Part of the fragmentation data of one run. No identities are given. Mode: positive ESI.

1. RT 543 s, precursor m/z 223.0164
MZ  Relative intensity
223.017  404
221.021  999
188.042  28
187.033  33
113.010  69
112.018  68
111.014  434

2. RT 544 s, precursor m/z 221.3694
MZ  Relative intensity
188.041  93
187.033  90
142.986  32
113.010  46
112.018  57
111.014  999
67.043  35

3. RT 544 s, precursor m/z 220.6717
MZ  Relative intensity
188.041  101
187.033  90
112.018  38
111.014  999

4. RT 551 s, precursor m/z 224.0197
MZ  Relative intensity
224.020  396
222.025  999
190.037  30
189.045  32
189.029  35
187.033  37
113.010  410
112.018  177
111.014  623
67.043  41

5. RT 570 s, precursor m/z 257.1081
MZ  Relative intensity
257.108  999
187.070  16
186.067  109

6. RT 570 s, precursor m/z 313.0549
MZ  Relative intensity
313.055  999
297.114  9
273.103  410
255.015  19
254.022  11
253.019  115
219.058  31
59.061  9

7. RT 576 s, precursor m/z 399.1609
MZ  Relative intensity
399.161  999
372.148  6
270.103  35
119.050  5

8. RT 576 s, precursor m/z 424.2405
MZ  Relative intensity
313.988  88
312.985  577
280.942  21
278.946  170
131.163  66
130.160  999

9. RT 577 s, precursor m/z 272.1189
MZ  Relative intensity
272.119  999
68.029  7

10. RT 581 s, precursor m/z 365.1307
MZ  Relative intensity
365.131  136
296.092  178
295.089  999

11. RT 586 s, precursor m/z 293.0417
MZ  Relative intensity
252.993  497
239.011  48
238.019  82
237.016  999
157.050  387
112.022  51
111.014  26
92.042  21

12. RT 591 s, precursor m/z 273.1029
MZ  Relative intensity
273.103  999
128.050  5

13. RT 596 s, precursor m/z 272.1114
MZ  Relative intensity
272.110  999
255.092  20
245.108  39
238.123  22
162.104  20
161.096  176
133.065  157
124.022  19
112.022  45
105.070  19

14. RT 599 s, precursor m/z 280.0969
MZ  Relative intensity
280.097  999
220.061  57
219.058  395
201.047  109
158.053  24
157.050  27

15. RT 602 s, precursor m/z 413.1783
MZ  Relative intensity
397.145  73
384.150  112
356.129  265
355.125  999
287.129  121
271.111  349
270.103  519
269.095  813
119.086  241
59.061  739

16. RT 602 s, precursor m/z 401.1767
MZ  Relative intensity
401.176  439
359.140  120
345.124  240
331.108  102
290.101  162
289.098  879
257.108  73
233.116  162
232.113  999
219.105  73

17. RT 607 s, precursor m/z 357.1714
MZ  Relative intensity
357.171  608
355.125  999
339.161  110
288.133  89
287.130  574
274.106  146
273.103  826
271.111  57
270.103  148
219.058  59

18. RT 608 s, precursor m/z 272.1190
MZ  Relative intensity
272.119  999
68.029  7

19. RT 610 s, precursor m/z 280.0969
MZ  Relative intensity
280.097  999
220.061  69
219.058  411
201.047  107
158.053  30
157.050  26

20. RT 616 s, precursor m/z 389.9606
MZ  Relative intensity
349.052  21
280.942  44
279.950  116
278.946  999
149.024  400
71.087  40
57.071  47

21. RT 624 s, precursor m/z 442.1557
MZ  Relative intensity
442.156  145
424.156  23
402.152  28
401.149  278
400.145  999

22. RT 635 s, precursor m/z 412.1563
MZ  Relative intensity
412.156  211
385.154  168
384.150  655
271.112  28
271.054  61
270.099  158
269.096  999
268.088  24
256.100  84
255.092  142

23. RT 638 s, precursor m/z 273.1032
MZ  Relative intensity
273.122  255
273.103  975
272.119  999

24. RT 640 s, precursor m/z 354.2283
MZ  Relative intensity
277.181  40
222.121  94
221.118  732
203.108  78
175.112  132
161.096  22
109.102  22
86.033  43
85.029  999
57.071  70

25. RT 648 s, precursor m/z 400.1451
MZ  Relative intensity
400.145  999
297.299  15
296.296  73
231.092  38
119.050  6

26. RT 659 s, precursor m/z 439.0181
MZ  Relative intensity
439.018  734
331.008  71
330.015  177
329.012  999
328.004  129
298.043  93
297.058  99
297.039  544
296.032  757
265.067  223

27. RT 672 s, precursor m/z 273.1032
MZ  Relative intensity
273.103  999
255.093  9

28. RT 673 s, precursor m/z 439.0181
MZ  Relative intensity
439.018  999
405.030  24
331.008  61
330.015  85
329.012  819
328.004  32
297.040  114
296.032  145
265.068  21
264.060  59

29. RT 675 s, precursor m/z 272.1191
MZ  Relative intensity
272.119  999
270.103  28

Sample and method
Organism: Homo sapiens
Mass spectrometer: Q Exactive
Study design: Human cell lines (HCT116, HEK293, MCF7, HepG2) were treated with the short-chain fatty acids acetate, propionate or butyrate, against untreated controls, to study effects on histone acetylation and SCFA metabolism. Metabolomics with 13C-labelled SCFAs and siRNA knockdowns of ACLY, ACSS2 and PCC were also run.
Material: cultured cells
Data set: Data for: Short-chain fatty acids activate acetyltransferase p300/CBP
